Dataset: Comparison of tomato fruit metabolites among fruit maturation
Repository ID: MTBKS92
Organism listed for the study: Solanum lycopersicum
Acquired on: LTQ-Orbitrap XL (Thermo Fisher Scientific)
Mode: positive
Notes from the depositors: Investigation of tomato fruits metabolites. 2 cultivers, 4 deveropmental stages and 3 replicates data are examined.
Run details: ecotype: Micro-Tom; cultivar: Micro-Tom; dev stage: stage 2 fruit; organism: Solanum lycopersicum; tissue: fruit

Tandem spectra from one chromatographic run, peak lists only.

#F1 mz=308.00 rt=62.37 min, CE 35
<mz_array>307.69</mz_array>
<intensity_array>100</intensity_array>

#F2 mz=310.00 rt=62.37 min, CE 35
<mz_array>309.63 289.18 282.02 291.97 251.89 291.14 274.89 263.81 299.92 221.89 154.86 279.93 164.04 128.90 273.88 231.94 292.90 265.03 240.90 227.74</mz_array>
<intensity_array>100 1 1 1 1 1 1 1 1 1 1 1 1 1 1 1 1 1 1 1</intensity_array>

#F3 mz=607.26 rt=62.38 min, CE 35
<mz_array>606.97</mz_array>
<intensity_array>100</intensity_array>

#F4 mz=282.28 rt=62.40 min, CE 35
<mz_array>281.91</mz_array>
<intensity_array>100</intensity_array>

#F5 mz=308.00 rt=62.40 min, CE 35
<mz_array>307.62 290.98 289.87 153.98 295.80 154.97 236.16 247.79</mz_array>
<intensity_array>100 1 1 1 1 1 1 1</intensity_array>

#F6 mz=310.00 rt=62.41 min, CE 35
<mz_array>309.66 291.75 281.83 292.95 268.75 289.23 252.05 183.79 228.91</mz_array>
<intensity_array>100 1 1 1 1 1 1 1 1</intensity_array>

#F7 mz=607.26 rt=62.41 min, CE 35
<mz_array>606.98</mz_array>
<intensity_array>100</intensity_array>

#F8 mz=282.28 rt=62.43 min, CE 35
<mz_array>281.91</mz_array>
<intensity_array>100</intensity_array>

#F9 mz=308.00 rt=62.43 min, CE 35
<mz_array>307.62 265.75 289.81 279.77 290.89 272.23 298.91 222.80 266.71 178.93</mz_array>
<intensity_array>100 1 1 1 1 1 1 1 1 1</intensity_array>

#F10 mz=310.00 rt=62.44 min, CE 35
<mz_array>267.73 292.76 281.82 249.77 288.75 197.95 235.87 179.96 252.02</mz_array>
<intensity_array>100 24 9 8 7 6 6 6 6</intensity_array>

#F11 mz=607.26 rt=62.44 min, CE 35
<mz_array>606.99</mz_array>
<intensity_array>100</intensity_array>

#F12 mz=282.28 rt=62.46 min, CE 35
<mz_array>281.92</mz_array>
<intensity_array>100</intensity_array>

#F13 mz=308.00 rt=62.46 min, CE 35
<mz_array>307.65 280.93 290.92 248.86 191.78 279.84 185.86 239.84 281.76</mz_array>
<intensity_array>100 1 1 1 1 1 1 1 1</intensity_array>

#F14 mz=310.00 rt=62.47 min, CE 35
<mz_array>309.61 291.70 268.74 289.07 282.71 292.70 281.86 251.95 299.99 289.70 249.78 250.85 122.84</mz_array>
<intensity_array>100 1 1 1 1 1 1 1 1 1 1 1 1</intensity_array>

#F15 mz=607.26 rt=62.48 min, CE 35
<mz_array>607.03</mz_array>
<intensity_array>100</intensity_array>

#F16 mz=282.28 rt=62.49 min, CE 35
<mz_array>281.91</mz_array>
<intensity_array>100</intensity_array>

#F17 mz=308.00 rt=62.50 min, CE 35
<mz_array>307.68</mz_array>
<intensity_array>100</intensity_array>

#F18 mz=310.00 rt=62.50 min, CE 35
<mz_array>309.63 267.71 291.75 251.13 251.91 263.88 289.71 292.75 286.77 281.75 268.85 223.85 279.16</mz_array>
<intensity_array>100 1 1 1 1 1 1 1 1 1 1 1 1</intensity_array>

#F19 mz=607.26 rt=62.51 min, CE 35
<mz_array>607.02</mz_array>
<intensity_array>100</intensity_array>

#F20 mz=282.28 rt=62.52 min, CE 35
<mz_array>281.92</mz_array>
<intensity_array>100</intensity_array>

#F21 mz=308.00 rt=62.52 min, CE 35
<mz_array>307.68</mz_array>
<intensity_array>100</intensity_array>

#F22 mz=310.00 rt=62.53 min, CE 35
<mz_array>309.62 281.78 149.85 289.27 241.83 279.91 251.07 283.82 264.10 211.10 264.71 147.83 263.32 228.81 274.77 211.86 165.13</mz_array>
<intensity_array>100 1 1 1 1 1 1 1 1 1 1 1 1 1 1 1 1</intensity_array>

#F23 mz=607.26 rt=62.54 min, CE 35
<mz_array>606.97</mz_array>
<intensity_array>100</intensity_array>

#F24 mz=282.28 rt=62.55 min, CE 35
<mz_array>281.93</mz_array>
<intensity_array>100</intensity_array>

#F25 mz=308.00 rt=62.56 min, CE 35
<mz_array>307.65 279.79 277.75 243.92 291.07 266.81 219.82 169.82 279.07 211.85</mz_array>
<intensity_array>100 1 1 1 1 1 1 1 1 1</intensity_array>

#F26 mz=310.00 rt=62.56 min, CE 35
<mz_array>309.65 291.96 292.78 241.77 249.72 263.88 239.83</mz_array>
<intensity_array>100 1 1 1 1 1 1</intensity_array>

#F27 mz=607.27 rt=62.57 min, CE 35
<mz_array>606.99</mz_array>
<intensity_array>100</intensity_array>

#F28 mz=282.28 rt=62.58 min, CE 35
<mz_array>281.89</mz_array>
<intensity_array>100</intensity_array>

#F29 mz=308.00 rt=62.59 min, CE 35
<mz_array>307.66 265.81 290.23 287.21 290.88 295.15 151.97 272.13 279.78 264.02 272.91</mz_array>
<intensity_array>100 1 1 1 1 1 1 1 1 1 1</intensity_array>

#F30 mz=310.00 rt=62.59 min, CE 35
<mz_array>309.63 292.72 268.85 288.98 281.28 220.92 301.07 299.73 273.82 213.91 250.01 263.73 172.15 183.93 253.00 209.96 165.80 241.75 170.81 226.06</mz_array>
<intensity_array>100 1 1 1 1 1 1 1 1 1 1 1 1 1 1 1 1 1 1 1</intensity_array>

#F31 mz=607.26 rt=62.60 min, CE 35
<mz_array>606.99</mz_array>
<intensity_array>100</intensity_array>

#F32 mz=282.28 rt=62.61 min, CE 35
<mz_array>281.88 282.77</mz_array>
<intensity_array>100 4</intensity_array>

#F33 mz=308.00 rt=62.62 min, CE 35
<mz_array>307.63 289.83 272.32 290.86 304.99 181.83 267.14</mz_array>
<intensity_array>100 1 1 1 1 1 1</intensity_array>

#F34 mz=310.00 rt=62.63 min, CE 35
<mz_array>309.65 291.90 281.80 249.78 229.98 300.96 251.94 245.82 265.94</mz_array>
<intensity_array>100 1 1 1 1 1 1 1 1</intensity_array>

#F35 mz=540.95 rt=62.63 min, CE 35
<mz_array>534.78 522.89 326.90</mz_array>
<intensity_array>100 12 8</intensity_array>

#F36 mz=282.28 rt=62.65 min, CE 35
<mz_array>281.88</mz_array>
<intensity_array>100</intensity_array>

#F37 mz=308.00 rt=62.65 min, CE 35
<mz_array>307.64 290.04 279.77 291.04 239.78 289.20 271.76 282.05 272.74 263.94 157.84 283.09</mz_array>
<intensity_array>100 1 1 1 1 1 1 1 1 1 1 1</intensity_array>

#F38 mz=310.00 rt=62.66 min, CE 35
<mz_array>309.68</mz_array>
<intensity_array>100</intensity_array>

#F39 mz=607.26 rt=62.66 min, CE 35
<mz_array>607.02</mz_array>
<intensity_array>100</intensity_array>

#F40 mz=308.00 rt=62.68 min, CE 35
<mz_array>307.62 289.84 243.83 277.97 279.93 140.90 286.77 287.72 219.86 176.88 232.19 291.10 168.17</mz_array>
<intensity_array>100 1 1 1 1 1 1 1 1 1 1 1 1</intensity_array>
